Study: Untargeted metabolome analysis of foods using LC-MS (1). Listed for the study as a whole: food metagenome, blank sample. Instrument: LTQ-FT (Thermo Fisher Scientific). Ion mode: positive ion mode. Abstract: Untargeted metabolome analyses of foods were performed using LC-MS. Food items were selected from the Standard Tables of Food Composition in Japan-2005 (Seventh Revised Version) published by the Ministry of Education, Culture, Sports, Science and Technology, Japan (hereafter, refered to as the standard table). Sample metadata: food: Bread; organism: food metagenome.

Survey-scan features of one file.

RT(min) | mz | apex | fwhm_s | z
11.82 | 1189.413 | 3.4e4 | 16 | 1
11.82 | 945.273 | 3.0e4 | 21 | -
11.82 | 669.227 | 2.7e4 | 13 | -
11.82 | 279.048 | 2.6e4 | 14 | -
11.82 | 424.971 | 2.3e4 | 7 | -
11.82 | 1270.437 | 2.3e4 | 10 | -
11.82 | 183.085 | 2.3e4 | 11 | -
11.82 | 345.139 | 2.3e4 | 12 | -
11.85 | 183.086 | 3.5e4 | 10 | -
11.85 | 603.154 | 3.5e4 | 31 | 1
11.85 | 552.456 | 3.0e4 | 10 | -
11.85 | 921.331 | 2.9e4 | 14 | -
11.85 | 1351.464 | 2.5e4 | 24 | 1
11.85 | 507.192 | 2.4e4 | 16 | -
11.91 | 289.091 | 9.8e4 | 10 | -
11.91 | 789.198 | 4.2e4 | 23 | -
11.91 | 325.102 | 3.9e4 | 12 | -
11.91 | 689.188 | 2.2e4 | 30 | -
11.93 | 342.139 | 4.4e4 | 10 | -
11.93 | 384.150 | 2.9e4 | 12 | -
11.93 | 765.207 | 2.7e4 | 32 | -
11.96 | 366.109 | 8.2e4 | 31 | -
11.96 | 307.102 | 7.1e4 | 14 | 1
11.96 | 203.053 | 5.5e4 | 14 | -
11.96 | 423.090 | 5.4e4 | 15 | 1
11.96 | 690.532 | 5.0e4 | 14 | -
11.96 | 613.809 | 4.6e4 | 10 | -
11.96 | 203.052 | 4.5e4 | 12 | -
11.96 | 277.089 | 3.8e4 | 15 | -
11.96 | 552.430 | 3.1e4 | 7 | -
11.96 | 424.950 | 2.8e4 | 7 | -
11.96 | 271.081 | 2.7e4 | 8 | -
11.96 | 383.116 | 2.6e4 | 12 | -
11.96 | 394.595 | 2.5e4 | 9 | -
11.99 | 690.549 | 6.0e4 | 8 | -
11.99 | 613.823 | 5.3e4 | 8 | -
11.99 | 973.327 | 4.3e4 | 35 | -
11.99 | 552.442 | 3.6e4 | 10 | -
11.99 | 363.069 | 3.2e4 | 14 | -
11.99 | 385.171 | 2.8e4 | 14 | -
11.99 | 204.087 | 2.5e4 | 20 | -
11.99 | 326.106 | 2.3e4 | 10 | -
11.99 | 460.369 | 2.3e4 | 9 | -
12.02 | 325.107 | 1.2e5 | 24 | 1
12.02 | 342.140 | 3.9e4 | 12 | -
12.02 | 759.277 | 3.5e4 | 20 | 1
12.02 | 996.311 | 3.4e4 | 17 | -
12.02 | 384.150 | 3.0e4 | 14 | -
12.02 | 424.960 | 3.0e4 | 33 | -
12.02 | 271.081 | 2.8e4 | 15 | -
12.02 | 1176.373 | 2.5e4 | 25 | 1
12.02 | 394.607 | 2.5e4 | 9 | -
12.02 | 691.216 | 2.5e4 | 22 | -
12.02 | 687.175 | 2.4e4 | 17 | -
12.02 | 747.196 | 2.3e4 | 17 | -
12.05 | 741.267 | 4.0e4 | 17 | -
12.05 | 525.122 | 3.8e4 | 19 | -
12.05 | 1381.067 | 3.5e4 | 10 | -
12.05 | 504.192 | 3.0e4 | 20 | 1
12.05 | 705.185 | 2.9e4 | 35 | -
12.08 | 833.254 | 9.9e4 | 20 | 1
12.08 | 528.162 | 8.8e4 | 41 | -
12.08 | 244.092 | 6.2e4 | 7 | -
12.08 | 690.562 | 5.7e4 | 12 | -
12.08 | 613.835 | 5.2e4 | 12 | -
12.08 | 482.184 | 4.1e4 | 9 | -
12.08 | 1157.359 | 4.0e4 | 19 | 1
12.08 | 235.164 | 3.2e4 | 5 | -
12.08 | 460.380 | 2.3e4 | 10 | -
12.11 | 289.092 | 1.2e5 | 10 | -
12.11 | 995.307 | 7.5e4 | 22 | -
12.11 | 487.178 | 7.4e4 | 7 | 1
12.11 | 1175.370 | 5.5e4 | 24 | -
12.11 | 522.203 | 4.6e4 | 36 | -
12.14 | 597.223 | 9.4e4 | 17 | 1
12.14 | 417.160 | 2.3e4 | 20 | -
12.16 | 586.209 | 9.8e4 | 12 | 1
12.16 | 748.261 | 5.0e4 | 8 | 1
12.16 | 1014.321 | 4.9e4 | 24 | -
12.16 | 690.543 | 4.2e4 | 26 | -
12.19 | 509.207 | 3.1e4 | 15 | -
12.19 | 236.167 | 2.4e4 | 12 | -
12.25 | 690.531 | 4.4e4 | 10 | -
12.25 | 613.809 | 4.2e4 | 15 | -
12.25 | 491.305 | 3.8e4 | 10 | -
12.25 | 607.208 | 2.9e4 | 13 | -
12.25 | 552.430 | 2.8e4 | 15 | -
12.25 | 684.256 | 2.5e4 | 46 | -
12.25 | 424.950 | 2.5e4 | 17 | -
12.27 | 360.150 | 5.0e4 | 53 | -
12.33 | 439.142 | 5.2e4 | 17 | 1
12.33 | 257.147 | 5.1e4 | 22 | -
12.35 | 781.258 | 4.8e4 | 15 | 1
12.35 | 943.311 | 2.6e4 | 19 | -
12.42 | 531.189 | 1.1e5 | 14 | 1
12.42 | 394.168 | 5.1e4 | 11 | 1
12.42 | 789.191 | 2.4e4 | 12 | -
12.42 | 293.063 | 2.4e4 | 19 | -
12.47 | 498.179 | 7.8e4 | 16 | 1
12.47 | 932.309 | 4.3e4 | 13 | 1
